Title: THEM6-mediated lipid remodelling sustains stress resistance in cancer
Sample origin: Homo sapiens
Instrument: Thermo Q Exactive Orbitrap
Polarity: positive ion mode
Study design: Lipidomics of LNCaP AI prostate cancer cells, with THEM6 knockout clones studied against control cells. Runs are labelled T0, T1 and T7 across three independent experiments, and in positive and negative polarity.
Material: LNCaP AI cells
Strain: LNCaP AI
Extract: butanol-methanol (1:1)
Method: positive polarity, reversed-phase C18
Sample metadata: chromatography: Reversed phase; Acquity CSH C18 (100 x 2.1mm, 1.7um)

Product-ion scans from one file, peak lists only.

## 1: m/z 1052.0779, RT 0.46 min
986.611	100
977.659	84
960.603	97
542.198	75
408.807	71

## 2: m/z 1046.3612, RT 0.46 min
925.564	94
848.755	83
780.321	100
689.945	93
623.791	81
590.373	80

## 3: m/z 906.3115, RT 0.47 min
872.531	69
829.531	67
790.292	100
775.099	66
723.443	69
499.685	56
485.294	58
400.044	55

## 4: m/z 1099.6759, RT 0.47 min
1074.683	49
943.580	46
942.585	46
898.569	51
855.528	38
767.480	33
634.414	36
591.366	32
546.353	49
529.322	44
485.296	34
459.279	32
441.268	100
415.255	34

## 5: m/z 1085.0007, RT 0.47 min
1059.985	52
943.588	67
899.559	74
898.567	79
722.452	82
679.410	47
652.418	44
617.371	43
546.352	58
503.312	70
502.329	69
441.270	100
414.271	48

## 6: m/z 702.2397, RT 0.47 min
679.404	63
604.733	100
591.371	50
550.608	56
547.331	70
506.768	62
503.309	53
415.864	55
415.257	61

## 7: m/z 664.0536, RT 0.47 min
597.954	100
443.720	91

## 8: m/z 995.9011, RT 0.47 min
991.312	51
986.621	63
942.577	58
916.572	53
855.529	64
766.474	51
722.955	82
678.435	55
652.420	65
634.407	49
617.380	71
590.377	90
573.353	46
565.720	41
441.272	100
415.261	38

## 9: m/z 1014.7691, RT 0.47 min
1004.622	85
987.588	79
944.583	71
943.593	100
898.567	66
766.494	74
679.417	66
644.109	62
537.030	61
529.322	58

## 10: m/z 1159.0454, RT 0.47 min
987.629	32
873.276	35
829.531	27
615.371	31
549.670	27
458.299	26
441.269	100
415.253	27

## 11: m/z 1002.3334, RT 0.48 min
960.606	93
942.588	97
855.529	87
811.511	100
766.468	93
679.416	74
608.064	65
573.336	83
560.333	71
459.287	68
451.305	73
441.272	99

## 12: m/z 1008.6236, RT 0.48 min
943.588	69
929.596	82
768.153	71
550.351	58
522.788	57
441.271	100
415.253	56

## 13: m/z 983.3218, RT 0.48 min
965.083	32
942.582	50
898.557	39
872.540	38
854.535	52
828.520	35
809.521	33
767.475	34
723.443	34
722.461	39
679.419	36
661.401	34
617.377	43
547.338	91
546.347	46
529.325	40
503.313	37
485.298	48
459.286	55
441.270	100
415.255	92

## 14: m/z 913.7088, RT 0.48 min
899.555	37
872.547	39
855.525	41
811.504	51
763.514	26
723.438	43
722.458	32
696.443	40
681.451	29
679.418	33
678.432	33
656.194	25
652.420	29
644.247	28
634.399	33
547.331	42
529.323	26
503.310	44
485.299	50
460.290	32
459.282	100
458.297	43
442.175	22
441.270	93
436.283	29
415.254	50
414.270	47

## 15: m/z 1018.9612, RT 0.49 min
1004.628	83
986.607	89
960.596	80
943.578	84
899.557	100
898.567	72
872.544	69
870.536	69
856.547	60
810.511	80
767.474	63
766.477	57
723.440	95
722.447	74
697.466	58
679.419	99
678.428	98
635.396	65
587.295	53
573.353	90
542.955	61
529.323	96
487.306	60
485.297	77
459.287	67
441.271	97
416.266	60
415.253	96

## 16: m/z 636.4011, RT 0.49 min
608.386	39
606.364	12
592.367	14
591.357	73
564.356	17
562.350	18
547.338	54
520.334	15
503.308	85
502.322	16
485.300	18
459.282	79
458.295	12
441.270	55
423.270	13
415.255	100
414.270	15
405.754	19

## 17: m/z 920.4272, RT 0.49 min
916.575	36
898.560	41
872.545	34
855.522	38
854.537	27
828.516	43
810.502	40
767.480	39
766.483	26
723.445	32
722.445	36
678.432	25
634.405	28
591.364	31
564.360	25
547.337	31
546.352	26
503.311	34
485.298	38
459.284	100
441.272	98
415.255	92

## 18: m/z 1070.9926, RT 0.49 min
1030.655	33
1004.622	49
987.606	46
960.601	34
899.553	100
854.537	50
766.476	30
722.454	43
705.430	40
678.434	30
617.385	40
590.379	46
547.332	30
529.325	42
503.308	34
485.297	100
459.283	35
458.299	47
441.272	96
415.258	32
414.270	43

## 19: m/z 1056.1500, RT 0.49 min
1049.641	32
1048.657	26
1043.650	24
1031.618	29
986.595	28
943.587	45
898.556	39
872.547	28
855.521	51
854.542	34
844.427	27
780.481	25
752.065	26
705.430	36
678.427	33
661.403	35
617.378	37
564.361	26
559.770	25
548.353	27
547.340	26
546.347	34
529.324	35
485.291	30
459.283	29
458.299	28
441.269	100
415.256	36

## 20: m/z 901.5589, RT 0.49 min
898.569	37
872.544	33
855.525	34
854.533	32
828.517	65
811.497	34
767.479	36
766.480	35
749.462	26
723.443	35
696.439	33
679.424	32
635.389	68
617.374	29
591.362	35
590.374	31
564.365	27
547.336	28
503.311	34
485.296	62
459.283	35
441.270	100
415.255	70
414.269	26

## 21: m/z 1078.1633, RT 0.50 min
1057.640	29
1030.642	38
1004.632	43
987.615	24
969.584	24
899.570	27
855.530	27
854.536	24
828.521	25
784.498	21
766.483	35
722.455	31
694.420	23
679.419	23
661.398	22
634.403	31
617.377	28
589.494	21
573.346	25
547.338	39
502.324	27
485.298	29
459.283	42
442.279	21
441.270	100
414.272	22

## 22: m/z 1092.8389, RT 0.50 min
1031.639	29
1030.625	34
988.600	29
986.613	30
942.590	45
899.548	44
791.465	26
767.484	27
766.485	29
722.454	36
652.415	31
634.389	23
617.371	30
615.339	22
606.368	25
605.449	25
590.380	31
546.348	26
529.328	35
519.261	22
513.216	24
507.716	26
502.327	33
458.296	26
441.270	100
415.257	35
414.273	26

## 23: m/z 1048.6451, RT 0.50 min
1032.012	26
1030.651	33
969.574	28
960.611	35
942.575	40
876.533	29
828.516	26
766.485	34
723.447	34
661.404	33
635.389	24
634.405	33
617.377	28
591.364	28
573.350	32
547.348	23
546.350	30
529.324	46
485.298	34
459.285	41
441.272	100
415.253	49

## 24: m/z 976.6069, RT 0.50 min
925.559	100
915.062	80
821.863	88
679.407	97
634.408	98
608.385	96
549.239	77
529.323	80
492.801	69
441.275	70
436.524	73
415.255	75

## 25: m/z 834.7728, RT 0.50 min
547.334	65
546.349	67
503.310	63
459.284	100
415.254	86
405.756	58

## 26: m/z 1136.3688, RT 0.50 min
1030.637	96
573.348	100
547.332	84
542.710	72
477.064	63
441.273	93

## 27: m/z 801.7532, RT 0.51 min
705.405	100
635.382	97
577.422	85
537.839	82
532.677	78
503.310	98
415.254	94

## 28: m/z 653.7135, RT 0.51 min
635.380	32
591.365	39
547.338	40
524.833	35
503.309	48
459.284	100
415.256	98

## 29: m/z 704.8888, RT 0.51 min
634.399	63
591.363	61
504.029	54
503.306	100
457.259	53
441.273	62
415.256	72

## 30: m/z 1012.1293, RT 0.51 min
987.633	38
986.610	43
916.565	40
855.524	42
767.474	51
766.483	32
745.889	30
740.464	35
619.378	33
557.404	28
546.353	30
529.325	50
503.317	26
502.326	29
485.298	38
458.293	32
441.267	100

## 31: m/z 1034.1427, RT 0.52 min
1030.644	44
986.615	32
960.591	36
928.680	29
881.542	29
828.509	29
661.406	30
642.835	23
573.348	28
564.356	28
547.336	35
529.325	34
511.294	24
503.309	33
501.695	22
485.298	37
458.305	27
441.272	100
426.991	49

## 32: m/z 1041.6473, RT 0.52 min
987.609	83
944.589	67
661.403	55
541.966	56
503.313	71
441.270	100

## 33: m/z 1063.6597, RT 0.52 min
635.398	59
535.769	55
503.318	51
502.328	77
485.293	80
441.268	100
415.260	53

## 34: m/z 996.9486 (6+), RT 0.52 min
4308.949	95
3758.222	98
2073.759	81
1823.639	66
1296.246	70
1163.706	72
1088.695	72
899.536	82
783.456	66
722.455	62
634.723	58
616.238	57
529.323	74
443.282	62
441.273	100

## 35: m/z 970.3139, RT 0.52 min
625.973	100
552.571	83

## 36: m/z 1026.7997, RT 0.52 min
987.594	71
905.588	69
872.536	100
854.534	74
811.495	77
767.480	77
723.448	88
705.440	71
679.416	78
635.398	64
573.350	74
502.321	59
485.294	69
441.275	96
415.258	56

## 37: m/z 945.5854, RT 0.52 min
943.580	100
942.589	78
811.500	79
810.496	61
729.684	55
679.408	79
617.373	51
590.373	52
573.352	59
529.318	53
503.308	50
485.299	67
459.287	60
441.271	63
415.258	54

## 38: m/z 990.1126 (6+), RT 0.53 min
3949.057	77
1558.314	64
1382.873	72
1369.830	87
1313.833	100
987.617	66
937.600	54
722.466	72
702.349	64
634.407	67
529.327	63
503.311	57
485.296	55
459.283	55
458.296	48
441.270	89
414.268	53

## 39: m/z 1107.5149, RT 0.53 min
935.019	100
541.561	83
441.268	97
415.259	90

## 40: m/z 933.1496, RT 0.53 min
900.565	87
750.444	100
666.727	72
489.898	75
445.413	70
429.064	74

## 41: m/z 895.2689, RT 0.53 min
823.899	61
777.381	62
661.398	62
441.271	68
415.256	100

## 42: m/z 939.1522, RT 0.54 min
585.483	85
568.112	84
503.312	100
415.258	98

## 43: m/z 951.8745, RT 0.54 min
426.183	82
414.273	100

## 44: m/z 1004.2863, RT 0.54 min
886.577	87
872.278	100
771.003	95
475.074	72
470.197	90
429.562	78
428.313	89
416.709	66

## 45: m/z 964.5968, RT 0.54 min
777.036	88
631.604	100

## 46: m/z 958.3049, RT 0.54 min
844.086	99
810.490	95
738.878	100
614.572	94
581.138	92
464.812	91

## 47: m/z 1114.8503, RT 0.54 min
1096.954	100
766.117	76
611.847	83
452.572	71
450.224	70

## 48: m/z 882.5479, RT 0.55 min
834.445	100
686.316	98
544.265	94
514.258	96

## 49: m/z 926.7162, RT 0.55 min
864.468	93
585.059	100

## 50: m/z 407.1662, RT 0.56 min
261.086	100
235.832	93
66.000	100

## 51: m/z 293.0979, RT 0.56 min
160.853	87
97.029	100
